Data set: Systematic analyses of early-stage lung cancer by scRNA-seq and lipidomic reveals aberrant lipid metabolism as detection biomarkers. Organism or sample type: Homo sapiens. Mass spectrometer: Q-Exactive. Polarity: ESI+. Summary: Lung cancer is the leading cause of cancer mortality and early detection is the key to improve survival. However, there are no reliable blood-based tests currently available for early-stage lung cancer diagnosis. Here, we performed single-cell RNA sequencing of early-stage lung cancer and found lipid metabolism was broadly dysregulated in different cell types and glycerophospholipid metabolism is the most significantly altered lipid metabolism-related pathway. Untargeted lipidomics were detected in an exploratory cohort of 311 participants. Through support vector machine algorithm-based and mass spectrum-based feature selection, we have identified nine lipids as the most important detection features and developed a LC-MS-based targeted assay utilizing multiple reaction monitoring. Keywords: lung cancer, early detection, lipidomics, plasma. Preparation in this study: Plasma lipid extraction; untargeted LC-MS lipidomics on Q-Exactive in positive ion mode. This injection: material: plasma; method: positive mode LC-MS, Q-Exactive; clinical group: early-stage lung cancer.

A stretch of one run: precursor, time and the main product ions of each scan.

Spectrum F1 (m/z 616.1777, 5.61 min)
data = [(616.177, 100), (557.164, 50), (498.150, 24), (91.929, 12), (91.935, 8), (558.166, 5), (497.151, 2), (252.807, 2), (81.884, 2)]

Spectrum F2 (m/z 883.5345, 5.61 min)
data = [(883.532, 100), (219.175, 29), (184.073, 19), (91.931, 9), (469.999, 5), (86.097, 5), (353.193, 5), (392.853, 4), (123.999, 4), (127.052, 4), (193.010, 4), (151.069, 3)]

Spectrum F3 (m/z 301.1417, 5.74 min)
data = [(301.142, 100), (106.066, 7), (91.932, 6), (102.092, 3), (143.127, 1), (57.940, 1)]

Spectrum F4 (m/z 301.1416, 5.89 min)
data = [(301.142, 100), (106.066, 6), (91.931, 5), (102.092, 2), (164.921, 2), (149.180, 1), (177.848, 1)]

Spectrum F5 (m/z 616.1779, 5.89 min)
data = [(616.177, 100), (557.163, 47), (498.152, 21), (91.934, 13), (91.928, 7), (499.156, 7), (558.171, 5), (316.844, 5), (73.029, 5), (613.142, 5), (481.386, 5), (468.906, 4), (93.012, 4), (119.999, 4)]

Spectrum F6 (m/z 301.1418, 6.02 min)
data = [(301.142, 100), (106.066, 7), (91.933, 4), (102.092, 2), (91.928, 1), (107.069, 1), (164.920, 1), (264.925, 1)]

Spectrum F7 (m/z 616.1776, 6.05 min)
data = [(616.178, 100), (557.168, 33), (498.152, 22), (91.931, 9), (59.061, 5), (312.133, 4), (342.737, 4), (65.001, 3), (54.946, 3)]

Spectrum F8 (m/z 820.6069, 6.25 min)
data = [(184.074, 100), (91.932, 21), (86.097, 15), (125.001, 13), (784.590, 5), (802.601, 5), (542.111, 4)]

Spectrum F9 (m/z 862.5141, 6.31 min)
data = [(184.073, 100), (91.931, 24), (862.512, 16), (86.097, 11), (125.000, 5)]

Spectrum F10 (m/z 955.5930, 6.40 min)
data = [(955.591, 100), (184.073, 30), (91.931, 17), (219.174, 9), (677.407, 8), (86.097, 7), (369.205, 4), (703.422, 3), (944.365, 2), (443.242, 2), (473.252, 2), (664.677, 2), (128.155, 2), (151.139, 2)]

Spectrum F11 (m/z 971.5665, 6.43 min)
data = [(971.564, 100), (184.073, 76), (91.931, 19), (86.097, 16), (125.000, 6), (185.078, 4), (71.074, 4)]

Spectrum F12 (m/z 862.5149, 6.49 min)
data = [(184.074, 100), (86.097, 15), (862.512, 12), (125.000, 5)]

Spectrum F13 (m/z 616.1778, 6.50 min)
data = [(616.178, 100), (557.164, 45), (498.150, 23), (91.929, 11), (91.935, 10), (523.901, 6), (167.005, 6), (534.633, 6), (584.533, 6), (75.086, 5), (57.029, 4)]

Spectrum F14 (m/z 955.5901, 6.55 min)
data = [(955.591, 100), (184.074, 12), (219.174, 9), (369.203, 7), (677.401, 7), (301.178, 4), (86.097, 3), (703.414, 3), (427.247, 2), (443.241, 2), (125.000, 2), (473.253, 2), (678.405, 1), (899.531, 1)]

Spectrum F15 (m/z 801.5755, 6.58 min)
data = [(341.236, 100), (359.247, 41), (443.268, 39), (323.225, 25), (342.240, 9), (415.272, 7), (397.264, 6), (444.274, 4), (755.568, 4)]

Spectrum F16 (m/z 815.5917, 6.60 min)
data = [(341.237, 100), (457.284, 56), (359.247, 39), (323.225, 26), (184.074, 16), (342.240, 11), (458.287, 7), (397.261, 7), (415.275, 5), (91.929, 5)]

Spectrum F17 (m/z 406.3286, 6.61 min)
data = [(365.324, 100), (406.329, 15), (366.328, 13), (99.063, 10), (360.323, 4)]

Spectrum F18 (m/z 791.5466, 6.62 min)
data = [(341.237, 100), (359.247, 34), (323.225, 27), (184.074, 16), (415.273, 13), (755.571, 10), (342.240, 9), (397.263, 7), (663.522, 6), (681.536, 6), (433.239, 6)]

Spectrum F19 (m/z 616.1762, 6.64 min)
data = [(616.178, 100), (557.165, 43), (498.150, 25), (91.930, 12), (558.171, 4), (499.155, 2), (340.008, 2), (104.107, 2)]

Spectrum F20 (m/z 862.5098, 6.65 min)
data = [(184.074, 100), (86.097, 18), (862.512, 12), (125.000, 9)]

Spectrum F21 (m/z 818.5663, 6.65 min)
data = [(341.237, 100), (460.260, 51), (359.247, 37), (323.226, 23), (342.240, 20), (184.073, 10), (360.250, 7), (324.230, 6)]

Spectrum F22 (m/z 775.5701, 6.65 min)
data = [(399.296, 100), (361.280, 69), (151.001, 31), (665.559, 31), (91.931, 23), (739.597, 20), (169.012, 18), (400.298, 17), (184.074, 15), (133.035, 10), (343.270, 7), (360.843, 6), (666.566, 6), (568.939, 5)]

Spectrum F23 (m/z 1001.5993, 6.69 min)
data = [(643.293, 100), (644.297, 18), (184.074, 11)]

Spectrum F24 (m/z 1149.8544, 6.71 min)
data = [(341.236, 100), (359.247, 40), (791.549, 33), (184.074, 31), (755.569, 30), (323.225, 24), (91.933, 19), (415.274, 14), (397.263, 12), (792.549, 9), (86.097, 6), (681.537, 5), (663.519, 4), (756.582, 4)]

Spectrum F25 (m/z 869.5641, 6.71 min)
data = [(341.237, 100), (511.257, 47), (184.074, 43), (359.247, 33), (323.226, 31), (397.264, 26), (91.932, 10), (86.097, 9), (509.789, 8), (342.241, 8), (396.982, 7), (688.946, 7), (324.231, 7), (138.162, 6)]

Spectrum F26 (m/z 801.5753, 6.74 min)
data = [(341.237, 100), (443.268, 47), (359.247, 36), (323.225, 26), (342.240, 12), (415.273, 8), (397.262, 8), (444.273, 6), (755.570, 6), (663.525, 4)]

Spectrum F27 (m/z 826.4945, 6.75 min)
data = [(826.500, 100), (329.243, 72), (184.074, 43), (88.998, 21), (432.191, 16), (91.929, 13), (91.935, 7), (450.202, 7), (476.222, 7), (753.473, 7), (161.171, 4), (178.882, 4)]

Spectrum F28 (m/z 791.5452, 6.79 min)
data = [(341.237, 100), (184.074, 48), (359.247, 35), (323.224, 28), (415.274, 18), (433.238, 11), (397.262, 11), (342.240, 10), (663.520, 5), (755.576, 5), (91.929, 5), (681.536, 5), (791.550, 4)]

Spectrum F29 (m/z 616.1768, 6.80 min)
data = [(616.178, 100), (557.162, 64), (498.151, 32), (91.930, 29), (59.061, 8), (558.165, 8), (579.499, 7), (91.936, 6), (106.850, 5), (163.978, 5)]

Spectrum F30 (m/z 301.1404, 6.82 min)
data = [(301.143, 100), (106.066, 18), (102.092, 5), (91.931, 4), (278.148, 4), (55.963, 3), (99.970, 3)]

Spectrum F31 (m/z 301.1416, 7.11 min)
data = [(301.142, 100), (106.065, 7), (91.931, 3), (89.060, 2), (102.092, 2), (164.921, 1), (80.948, 1), (93.058, 1)]

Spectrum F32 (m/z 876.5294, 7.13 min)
data = [(184.074, 100), (91.930, 26), (86.097, 20), (125.000, 4), (710.131, 4)]

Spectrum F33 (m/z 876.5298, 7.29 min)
data = [(184.074, 100), (86.097, 25), (876.524, 13), (125.000, 6)]

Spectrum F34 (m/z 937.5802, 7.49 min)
data = [(937.582, 100), (184.074, 98), (91.931, 44), (259.169, 28), (86.097, 23), (219.175, 11), (125.000, 6), (163.111, 6), (461.664, 5), (612.548, 5), (131.084, 5), (93.101, 4)]

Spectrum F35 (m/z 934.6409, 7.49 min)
data = [(259.170, 100), (184.073, 78), (163.112, 74), (415.176, 70), (527.301, 65), (219.175, 54), (260.173, 45), (471.236, 44), (107.050, 41), (693.366, 26), (749.427, 22), (149.060, 21), (731.415, 21), (83.050, 20)]

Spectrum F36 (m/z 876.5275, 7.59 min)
data = [(184.074, 100), (86.097, 17), (876.528, 13), (125.000, 9)]

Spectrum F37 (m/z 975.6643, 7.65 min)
data = [(184.074, 100), (975.668, 28), (91.933, 17), (86.097, 12), (125.000, 11), (91.928, 8), (669.917, 7), (357.658, 7), (554.774, 6), (111.919, 6), (236.736, 5)]

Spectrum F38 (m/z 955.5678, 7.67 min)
data = [(955.571, 100), (184.073, 14), (91.930, 6), (86.097, 2), (173.154, 2), (125.000, 2), (91.935, 1), (131.111, 1)]

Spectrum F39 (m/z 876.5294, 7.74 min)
data = [(184.074, 100), (86.097, 18), (876.527, 16), (125.000, 10)]

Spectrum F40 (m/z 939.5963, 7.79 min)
data = [(184.073, 100), (939.606, 58), (125.000, 9), (91.930, 9), (219.175, 8), (86.097, 7), (458.148, 7), (198.090, 6), (440.219, 6), (374.446, 6), (78.977, 5), (91.936, 5), (70.898, 5)]

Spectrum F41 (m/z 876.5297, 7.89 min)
data = [(184.074, 100), (86.097, 18), (876.527, 13), (125.000, 10)]

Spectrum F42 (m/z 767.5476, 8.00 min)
data = [(184.074, 100), (91.930, 31), (86.097, 16), (125.000, 12)]

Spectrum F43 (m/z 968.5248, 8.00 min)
data = [(184.074, 100), (86.097, 25), (91.930, 21), (125.000, 13), (968.523, 10)]

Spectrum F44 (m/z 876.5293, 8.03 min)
data = [(184.074, 100), (86.097, 16), (876.531, 13), (125.000, 9)]

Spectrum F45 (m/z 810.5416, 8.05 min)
data = [(184.073, 100), (86.097, 13), (125.000, 11), (810.538, 10)]

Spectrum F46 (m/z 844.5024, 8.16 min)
data = [(184.074, 100), (86.097, 17), (91.930, 17), (125.000, 6), (91.936, 5), (339.314, 4)]

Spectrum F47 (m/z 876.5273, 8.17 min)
data = [(184.074, 100), (86.097, 19), (125.000, 10), (876.529, 9)]

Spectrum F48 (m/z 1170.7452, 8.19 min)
data = [(259.169, 100), (203.107, 14), (219.102, 12), (260.173, 5), (259.195, 5), (967.516, 4)]

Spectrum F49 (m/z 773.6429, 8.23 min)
data = [(436.310, 100), (394.301, 70), (184.073, 50), (437.315, 9), (98.976, 9), (672.655, 7), (392.282, 7), (91.932, 7), (86.097, 6), (514.612, 6), (375.060, 6), (153.810, 5), (125.001, 5), (126.065, 5)]

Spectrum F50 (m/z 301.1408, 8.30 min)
data = [(301.142, 100), (106.066, 8), (91.933, 5), (91.928, 3), (102.092, 2), (213.113, 2), (298.737, 1), (96.061, 1), (120.964, 1), (215.824, 1)]

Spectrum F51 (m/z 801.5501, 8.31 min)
data = [(219.175, 100), (220.178, 11), (91.934, 11), (184.074, 7)]

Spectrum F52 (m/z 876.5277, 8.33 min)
data = [(184.074, 100), (86.097, 15), (876.528, 12), (91.934, 10), (125.000, 10), (91.928, 4)]

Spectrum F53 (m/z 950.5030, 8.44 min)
data = [(184.073, 100), (86.097, 18), (950.514, 17), (125.000, 11), (91.929, 4)]

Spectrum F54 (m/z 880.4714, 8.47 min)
data = [(184.074, 100), (86.097, 19), (880.479, 12), (493.350, 9), (125.000, 8)]

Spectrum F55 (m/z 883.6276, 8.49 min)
data = [(184.074, 100), (413.267, 40), (493.352, 31), (86.097, 19), (125.000, 10), (185.076, 5)]

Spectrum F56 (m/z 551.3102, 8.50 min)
data = [(80.949, 100), (493.352, 32), (91.930, 12), (164.920, 6), (91.935, 4), (494.357, 4)]

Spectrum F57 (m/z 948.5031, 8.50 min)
data = [(184.074, 100), (86.097, 31), (948.501, 29), (91.933, 27), (125.000, 9), (841.898, 5), (521.107, 5), (800.331, 4)]

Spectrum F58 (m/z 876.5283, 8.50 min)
data = [(184.074, 100), (91.930, 25), (86.097, 24), (91.936, 7), (125.000, 7), (876.523, 7)]

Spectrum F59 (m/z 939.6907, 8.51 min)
data = [(184.073, 100), (469.328, 68), (493.349, 57), (86.097, 33), (91.930, 31), (470.333, 17), (327.252, 7), (349.238, 6), (125.000, 6), (185.077, 6), (494.356, 5), (830.158, 5), (184.211, 4), (394.923, 4)]

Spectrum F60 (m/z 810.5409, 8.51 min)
data = [(184.074, 100), (86.097, 16), (125.000, 12), (91.934, 9), (91.928, 5)]
